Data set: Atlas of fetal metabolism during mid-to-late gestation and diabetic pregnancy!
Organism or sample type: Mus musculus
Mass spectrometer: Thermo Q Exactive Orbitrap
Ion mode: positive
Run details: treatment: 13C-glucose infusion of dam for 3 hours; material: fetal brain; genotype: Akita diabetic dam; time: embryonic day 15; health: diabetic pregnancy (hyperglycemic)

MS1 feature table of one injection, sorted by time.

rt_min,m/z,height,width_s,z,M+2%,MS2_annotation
7.51,147.056,5.5e5,30,-,-,
7.51,148.073,5.2e5,27,-,-,
7.51,147.029,4.1e5,21,-,-,
7.51,217.129,3.8e5,24,-,-,
7.51,147.122,3.7e5,38,-,-,
7.51,123.055,2.8e5,30,-,-,
7.51,132.044,2.7e5,36,-,-,
7.56,147.076,5.8e7,27,-,-,Glutamine; C5H10N2O3 [M+H]+
7.56,149.083,1.1e7,15,-,-,
7.56,130.050,8.1e6,15,-,-,
7.56,150.086,3.4e6,24,-,-,
7.56,133.060,2.6e6,27,1,-,
7.56,151.089,9.6e5,24,-,-,
7.56,293.144,4.2e5,18,1,-,
7.56,473.118,2.6e5,21,-,-,
7.61,131.053,1.5e6,27,-,-,
7.61,149.063,1.3e6,9,-,-,
7.61,190.118,5.3e5,18,-,-,
7.65,106.077,2.0e6,9,-,-,
7.65,106.050,3.4e5,18,-,-,
7.65,146.092,3.0e5,15,-,-,
7.70,308.090,1.4e7,21,1,5,
7.70,446.185,1.4e6,18,1,-,C16H32NO13+
7.70,86.060,1.1e6,9,-,-,
7.70,278.124,6.0e5,15,-,-,
7.75,148.060,1.9e7,15,-,-,glutamic acid; C5H9NO4 [M+H]+
7.75,288.074,3.0e6,26,1,18,
7.75,146.117,1.9e6,17,-,-,
7.75,294.094,1.2e6,26,-,-,
7.75,315.142,9.4e5,17,1,-,
7.75,491.155,8.6e5,18,1,-,
7.75,190.070,5.5e5,17,-,-,
7.75,291.084,5.0e5,26,1,-,
7.75,104.081,2.9e5,27,-,-,
7.80,104.071,4.3e7,12,-,-,
7.80,184.046,2.6e6,21,1,-,
7.80,87.044,2.5e6,21,-,-,
7.80,315.157,1.3e6,30,1,20,
7.80,184.102,1.2e6,18,1,-,
7.80,87.064,4.0e5,24,-,-,
7.80,88.067,3.5e5,24,-,-,
7.80,124.999,3.0e5,12,-,-,
7.85,105.074,8.1e6,24,-,-,
7.85,106.077,7.6e6,18,-,-,
7.85,216.062,5.6e6,21,1,-,
7.85,107.081,2.1e6,18,-,-,
7.85,86.060,2.0e6,18,-,-,
7.85,399.128,1.3e6,21,1,-,
7.85,184.038,8.2e5,18,-,-,
7.85,184.057,5.6e5,24,-,-,
7.85,88.048,4.8e5,21,-,-,
7.85,471.139,4.4e5,18,1,21,
7.85,104.042,4.1e5,27,-,-,
7.85,104.067,2.7e5,21,-,-,
7.90,148.060,2.5e7,15,-,-,glutamic acid; C5H9NO4 [M+H]+
7.90,150.067,1.2e7,27,-,-,
7.90,149.063,1.0e7,24,-,-,
7.90,184.069,8.6e6,18,1,-,
7.90,151.070,4.2e6,27,-,-,
7.90,184.140,3.4e6,18,1,-,
7.90,184.064,3.2e6,24,-,-,
7.90,184.066,3.1e6,21,-,-,
7.90,184.009,1.8e6,21,1,-,
7.90,152.073,1.6e6,24,-,-,
7.90,184.003,1.3e6,21,1,-,
7.90,184.084,1.1e6,24,-,-,
7.90,104.098,4.1e5,15,-,-,
7.90,89.051,3.9e5,24,-,-,
7.90,153.077,3.9e5,15,-,-,
7.90,98.984,3.4e5,18,-,-,
7.95,184.073,4.4e8,24,1,1,C5H15NO4P+
7.95,367.138,3.7e7,21,1,2,C10H29N2O8P2+
7.95,395.160,1.1e6,30,1,8,
7.95,550.203,5.1e5,12,-,-,
7.95,136.051,3.2e5,9,-,-,
8.00,184.006,3.6e6,18,1,-,
8.00,76.040,8.0e5,21,-,-,
8.00,184.059,7.9e5,15,-,-,
8.00,427.104,6.3e5,21,1,-,
8.05,134.044,4.7e6,12,-,-,
8.05,184.034,3.5e5,33,-,-,
8.10,162.076,2.1e6,21,1,19,
8.10,158.044,1.4e6,21,1,-,
8.10,135.048,1.2e6,12,-,-,
8.10,184.048,1.0e6,12,-,-,
8.10,206.055,7.6e5,33,-,-,
8.10,359.167,4.7e5,16,-,-,
8.10,381.102,3.6e5,19,-,-,
8.15,176.055,1.2e7,18,1,3,
8.15,176.103,7.8e6,21,1,1,
8.15,399.143,3.5e6,21,1,4,C15H23N6O5S+
8.15,159.076,1.2e6,21,1,-,C6H11N2O3+
8.15,136.051,7.5e5,18,-,-,
8.15,168.043,3.3e5,21,-,-,
8.15,137.054,3.2e5,21,1,-,
8.21,118.061,1.6e6,18,1,-,
8.21,105.074,1.0e6,12,-,-,
8.21,245.112,3.3e5,21,-,-,
8.26,489.113,2.5e6,18,1,4,Citicoline; C14H26N4O11P2 [M+H]+
8.30,173.021,2.0e6,19,1,-,
8.30,176.031,5.0e5,19,-,-,
8.30,245.060,3.7e5,22,2,-,
8.30,190.047,2.7e5,19,1,-,
8.41,262.050,2.4e6,55,1,-,
8.41,231.097,8.1e5,19,1,4,
8.41,395.108,3.8e5,19,1,-,
8.46,212.043,1.1e7,19,1,1,
8.46,625.113,6.0e5,19,1,13,
8.46,423.077,5.8e5,13,-,-,
8.46,423.129,4.1e5,13,-,-,
8.46,204.086,3.2e5,16,1,-,
8.51,608.087,1.5e6,19,1,14,
8.51,191.066,3.3e5,16,1,-,
8.57,428.035,3.5e6,22,1,5,
8.57,192.032,2.8e6,25,1,12,
8.57,195.042,9.1e5,25,1,5,
8.57,353.061,8.8e5,15,1,-,
8.62,569.054,3.2e5,19,1,8,
8.67,325.091,3.9e5,25,1,-,
8.72,142.026,2.4e7,22,1,1,
8.72,156.076,7.2e6,68,1,1,C6H9N3O2 [M+H]+
8.72,283.044,3.4e6,22,1,1,C4H17N2O8P2+
8.72,353.113,8.4e5,25,1,5,
8.72,143.029,5.4e5,22,-,-,
8.72,706.100,2.7e5,16,-,-,
8.77,424.063,1.3e6,19,1,3,
8.77,565.082,5.4e5,16,1,-,
8.77,164.008,3.3e5,34,-,-,
8.88,223.074,2.6e5,22,1,-,C7H14N2O4S [M+H]+
8.93,338.075,3.3e5,22,1,-,
8.93,268.102,3.1e5,25,1,-,C9H18NO8+
9.08,212.094,2.3e7,164,1,5,C7H18NO4S+
9.08,203.052,8.0e6,22,1,1,
9.08,308.090,5.0e6,41,1,4,
9.08,198.097,3.5e6,15,1,1,
9.08,244.078,2.3e6,22,1,1,
9.08,447.066,1.3e6,15,1,3,
9.08,383.114,1.1e6,19,1,3,
9.08,120.065,6.2e5,31,1,-,
9.08,194.084,5.0e5,624,1,-,C7H16NO3S+
9.08,279.046,4.1e5,15,-,-,
9.08,219.026,3.8e5,22,1,8,
9.14,171.112,1.7e6,93,1,-,C8H15N2O2+
9.19,261.036,5.6e5,19,1,19,
9.19,191.066,5.0e5,19,1,-,
9.19,243.026,2.7e5,22,1,20,
9.24,310.112,2.7e5,19,-,-,
9.34,291.129,3.1e5,16,-,-,
9.40,584.087,5.7e5,16,1,-,Uridine diphosphate glucose; C15H24N2O17P2 [M+NH4]+
9.45,405.008,3.6e5,22,1,5,
9.45,337.170,3.3e5,19,1,20,
9.45,309.164,2.8e5,25,-,-,
9.50,205.154,3.6e5,22,1,-,
9.56,508.001,5.2e6,19,1,5,
9.56,422.034,6.1e5,23,1,6,
9.56,525.028,3.8e5,19,1,-,
9.61,570.997,1.3e6,22,1,16,
9.61,529.968,5.8e5,22,1,16,
9.61,239.138,4.2e5,594,-,-,C12H19N2O3+
9.61,710.076,3.0e5,35,-,-,
9.61,709.933,2.9e5,39,-,-,
9.66,278.063,9.6e5,16,1,18,
9.66,243.073,7.3e5,32,-,-,
9.66,261.036,5.5e5,19,1,18,
9.66,212.090,3.6e5,19,-,-,
9.66,621.317,3.0e5,32,-,-,
9.66,225.015,2.8e5,16,1,19,
9.72,118.086,8.6e5,169,-,-,
9.72,242.641,3.6e5,19,2,-,
9.72,375.113,3.0e5,16,1,-,
9.82,175.144,2.8e6,23,1,-,C8H19N2O2+
9.88,305.097,1.2e7,16,1,4,
9.88,148.060,1.1e6,16,-,-,
9.88,609.186,3.3e5,13,1,-,
9.94,631.168,2.0e6,16,1,10,C22H32N4NaO16+
9.94,327.079,1.8e6,23,1,3,C11H16N2NaO8+
9.94,408.160,1.2e6,19,1,5,
9.94,475.202,2.9e5,19,1,7,
9.99,343.052,4.4e5,26,1,6,
9.99,538.166,3.2e5,20,1,5,
10.10,104.107,9.9e5,10,-,-,C5H14NO [M]+
10.15,613.157,8.5e6,19,1,11,
10.15,307.082,3.2e6,13,2,-,
10.15,635.139,5.4e5,23,1,9,
10.25,104.107,7.5e6,13,-,-,C5H14NO [M]+
10.31,203.150,2.5e6,23,1,-,C8H19N4O2+
10.37,263.086,3.2e5,17,1,-,
10.42,104.107,1.5e7,27,1,-,C5H14NO [M]+
10.42,105.110,8.6e5,27,1,-,
10.66,502.000,7.3e5,24,1,5,
10.66,444.030,3.5e5,24,1,5,
10.71,210.060,4.8e5,17,-,-,
10.77,215.015,6.7e5,20,-,-,
10.77,217.022,3.4e5,20,-,-,
10.77,216.019,3.2e5,20,-,-,
10.99,189.159,3.8e6,24,1,-,C9H21N2O2+
11.11,191.138,7.0e5,21,1,-,
11.22,133.097,3.5e6,24,1,5,
11.22,116.071,8.2e5,24,1,4,C5H9NO2 [M+H]+
11.22,115.087,2.9e5,24,1,3,
11.46,100.112,2.7e5,42,1,-,C6H14N+
11.63,161.128,3.9e6,14,1,-,
11.63,189.134,4.7e5,28,1,-,C7H17N4O2+
12.33,169.094,7.8e5,17,-,-,
12.33,293.217,4.1e5,16,1,-,
12.38,358.199,1.8e6,26,1,4,
12.38,147.065,3.1e5,16,1,-,
12.44,147.112,2.9e7,27,1,-,
12.44,148.116,2.0e6,27,1,-,
12.44,130.086,1.7e6,27,1,-,C6H12NO2+
12.48,468.181,4.9e6,16,1,5,
12.48,118.086,8.0e5,623,-,-,C5H12NO2+
12.48,789.249,2.7e5,16,1,15,
12.54,322.076,1.6e7,20,1,3,C11H16NO10+
12.54,665.126,1.3e6,20,1,9,
12.54,304.065,5.5e5,20,1,-,
12.54,660.170,4.9e5,20,1,9,C22H34N3O20+
12.54,425.138,4.5e5,17,1,-,
12.54,184.073,4.4e5,37,-,-,C5H15NO4P [M]+
12.54,360.031,4.3e5,23,1,6,
12.54,339.102,3.1e5,20,1,-,
12.59,344.057,2.1e6,23,1,3,C11H15NNaO10+
12.59,251.159,4.5e5,23,-,-,
12.59,555.145,3.7e5,23,1,6,
12.65,246.180,2.8e6,26,1,1,C11H24N3O3+
12.82,175.118,1.4e7,10,-,-,
12.99,175.118,2.5e7,17,1,-,Arginine; C6H14N4O2 [M+H]+
12.99,176.116,3.3e5,33,1,-,
12.99,197.100,2.8e5,27,1,-,C6H14N4NaO2+
13.55,189.134,5.7e6,27,1,-,Homoarginine; C7H16N4O2 [M+H]+
13.89,257.932,2.7e5,27,-,-,
18.29,234.076,5.1e5,479,-,-,
18.29,274.909,3.2e5,34,1,-,
18.29,318.899,2.9e5,34,1,2,
18.34,128.953,3.3e6,24,1,1,
18.34,168.945,1.7e6,24,1,1,
18.34,234.917,6.1e5,34,1,1,
18.34,296.917,3.7e5,34,1,2,
18.52,184.919,4.2e5,17,-,-,
18.58,144.927,1.8e6,27,1,7,
18.69,94.930,1.3e6,10,-,-,
18.69,78.956,5.7e5,41,-,-,
18.69,200.893,3.9e5,34,-,-,
18.86,160.901,3.7e6,27,1,15,
18.86,216.867,5.9e5,27,-,-,
18.86,298.812,3.3e5,27,1,27,
18.86,260.857,3.3e5,27,1,24,
18.92,176.875,7.3e6,24,1,22,
18.92,94.930,3.5e6,24,-,-,
18.92,138.919,9.4e5,27,1,16,
18.92,276.830,7.1e5,24,1,28,
18.92,96.928,5.7e5,27,-,-,
18.92,338.831,4.0e5,24,1,31,
18.92,232.841,3.7e5,24,-,-,
18.92,376.786,2.9e5,24,1,34,
18.97,250.050,1.7e6,72,1,8,C7H17KNO4S+
22.83,234.076,5.6e5,172,1,-,
22.83,276.195,4.2e5,24,1,-,C17H26NO2+
22.94,228.195,7.2e5,27,1,-,C13H26NO2+
22.94,313.142,6.3e5,20,1,2,
23.16,202.180,5.3e5,44,1,-,
23.16,274.273,2.9e5,17,1,-,
